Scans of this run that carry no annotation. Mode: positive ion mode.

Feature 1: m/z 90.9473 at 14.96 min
```
77.9992:13
87.0040:100
90.9464:14
```

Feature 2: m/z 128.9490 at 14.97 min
```
78.0152:15
79.0196:20
81.0198:26
82.0611:15
86.9482:22
87.0051:39
88.9090:21
89.9389:16
89.9587:25
90.9488:43
96.0079:35
97.0102:27
99.9489:46
100.9363:17
109.0964:20
111.9690:22
112.9551:28
113.9642:46
114.9712:56
115.9431:40
116.9722:16
117.0047:100
118.9620:35
119.0138:22
125.9604:25
126.9724:20
127.0375:19
128.9525:47
```

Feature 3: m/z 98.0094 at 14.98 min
```
77.9985:7
86.0056:3
87.0040:100
90.9467:11
95.0104:3
96.0090:71
```

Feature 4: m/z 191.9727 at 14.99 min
```
84.9581:4
100.9417:12
101.9514:4
111.9477:4
113.9671:5
116.9622:6
121.9665:14
126.9596:5
130.9416:4
134.9739:7
137.9622:4
142.9759:5
148.9866:22
149.9907:5
151.9713:4
159.9701:7
162.9686:8
162.9892:7
164.9842:100
165.9841:7
166.9443:5
167.9517:6
167.9753:13
169.9579:4
170.9754:5
170.9988:5
186.9410:7
188.9268:6
```

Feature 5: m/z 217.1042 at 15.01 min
```
92.9684:6
102.9448:5
110.9103:5
112.9211:5
119.9346:4
129.1254:6
133.9282:5
134.9382:5
143.9727:5
149.9631:5
170.0279:5
175.0220:5
177.0050:4
177.9806:4
179.9307:5
180.8899:6
190.9331:5
192.9761:9
194.9468:5
194.9844:5
195.0293:9
195.9638:5
196.9487:9
197.9303:5
201.0923:8
215.0639:8
215.0912:19
217.1051:100
```

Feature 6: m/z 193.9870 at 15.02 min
```
89.0568:6
102.9940:4
104.9627:5
105.9570:8
107.0537:6
123.9671:10
126.9698:6
132.9640:4
134.9734:14
135.0333:5
142.9449:5
144.9584:8
146.9722:9
148.9667:6
148.9894:23
149.9506:4
151.9754:6
162.9684:11
163.9810:5
164.9837:100
167.0233:4
168.9432:7
170.9487:6
170.9740:5
172.9699:4
174.9772:6
177.0056:5
185.0017:5
```

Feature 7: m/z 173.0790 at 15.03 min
```
84.9615:18
90.9030:32
92.8993:15
110.9137:10
110.9508:10
118.9123:12
121.9725:10
122.0166:12
125.0027:10
125.9676:14
126.9273:10
130.0600:11
130.9670:13
131.9324:11
131.9755:25
132.0056:11
132.9747:22
143.9799:14
148.0197:21
148.9785:17
149.9391:42
150.0169:36
150.9723:11
153.9599:11
155.9740:16
167.9502:17
171.0636:13
173.0805:100
```

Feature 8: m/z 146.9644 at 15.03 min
```
74.9556:8
84.9629:9
85.0635:14
86.0587:7
87.9050:8
88.9083:7
88.9499:10
98.0175:16
102.9720:7
108.9572:11
112.9594:17
113.9653:28
114.9690:6
116.9544:9
118.9108:8
119.9464:8
121.9668:100
122.0204:38
123.9653:28
126.0323:24
130.0889:9
130.9633:12
131.9507:14
131.9648:17
140.9531:15
143.9770:11
144.9733:13
145.0007:15
```

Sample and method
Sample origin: Mus musculus
Acquired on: maXis
Study: CalTech murine model autism study
Accession: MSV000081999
